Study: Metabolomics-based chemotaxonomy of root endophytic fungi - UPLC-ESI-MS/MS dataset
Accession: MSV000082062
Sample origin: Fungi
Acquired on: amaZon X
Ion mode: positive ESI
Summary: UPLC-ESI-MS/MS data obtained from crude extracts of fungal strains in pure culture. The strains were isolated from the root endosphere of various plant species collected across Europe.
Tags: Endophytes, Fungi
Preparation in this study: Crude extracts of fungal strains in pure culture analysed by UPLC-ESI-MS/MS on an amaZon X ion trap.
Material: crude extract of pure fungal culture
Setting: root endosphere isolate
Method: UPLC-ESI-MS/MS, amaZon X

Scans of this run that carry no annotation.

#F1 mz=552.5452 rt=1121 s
strong (>30%): 361.8558
medium (5-30%): 359.8842 362.8579 471.6577 472.7036 489.8030 490.9471 491.1790 491.3950 492.1040 492.5313 492.7832 494.0676 494.3372 495.4540 495.8867 523.4873 524.0153

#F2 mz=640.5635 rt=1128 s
strong (>30%): 196.1274 214.0739 527.2313
medium (5-30%): 197.0498 215.0757 268.1970 314.1275 427.2032 445.1636 528.1761 542.4702 570.3812 612.3611 613.5275 621.3156 621.9365 622.2668
weak (<5%): 530.0725

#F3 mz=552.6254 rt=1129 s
strong (>30%): 361.8571
medium (5-30%): 359.8473 455.1743 491.0823 491.4129 491.7184 492.5328 493.0215 493.2739 493.6894 494.4635 494.9372 495.6538 495.9665 522.8237 523.8383 534.2278 550.7218

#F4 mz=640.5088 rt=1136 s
strong (>30%): 196.1044 214.0843 527.2101
medium (5-30%): 197.1198 215.1235 313.1357 314.0901 399.1959 427.1371 445.1829 528.2738 551.9603 592.7385 612.3688 622.1849 623.2131
weak (<5%): 398.2170 427.3535

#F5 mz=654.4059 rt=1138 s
strong (>30%): 196.1131 210.1152 445.2000
medium (5-30%): 211.0912 214.1410 228.0720 441.2348 446.2512 527.2375 541.2465 542.3355 552.4691 553.6736 589.7148 614.5804 626.3287 632.5274 636.3353

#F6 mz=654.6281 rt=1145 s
strong (>30%): 196.0639 210.1252 445.2678
medium (5-30%): 211.1197 214.1225 228.0591 427.1805 441.2287 446.2460 456.2302 527.2433 541.1545 542.1871 608.7680 626.2202
weak (<5%): 197.0004 282.2185 314.0030

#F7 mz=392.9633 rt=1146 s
strong (>30%): 149.0032 251.0669 268.1455 269.1067
medium (5-30%): 185.0451 212.0972 240.1466 248.0219 267.0798 275.1660 279.1555 287.7410 323.1826 345.8971 372.2101 373.9922 375.2016 376.2645

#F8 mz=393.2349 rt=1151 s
strong (>30%): 251.1372 268.1415
medium (5-30%): 149.9521 179.1950 195.0255 199.1422 211.0413 224.1054 253.2227 267.1079 269.1324 309.1939 323.1219 325.1469 327.0306 335.1267 374.3968 376.2349

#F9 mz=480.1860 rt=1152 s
strong (>30%): 444.1950 462.2398 463.2510
medium (5-30%): 145.8969 164.0700 240.0296 240.1437 253.0984 254.2717 263.1545 266.0842 297.1154 363.1472 398.2691 426.1961 445.1984 447.4595 460.3968

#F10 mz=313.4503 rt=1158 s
strong (>30%): 296.2531
medium (5-30%): 108.9590 122.0233 145.1214 146.0462 161.1782 204.0844 228.1782 235.2406 239.9977 253.0529 254.1780 257.2542 266.1156 283.7394 284.7407 292.7727 308.7093

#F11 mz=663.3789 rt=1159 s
strong (>30%): 551.2795 552.2731 607.2953 608.3235
medium (5-30%): 337.1929 439.2722 449.2338 495.1673 495.3443 496.2221 496.4695 530.2408 549.2119 550.1788 573.6953 602.9851 615.4800 640.3006
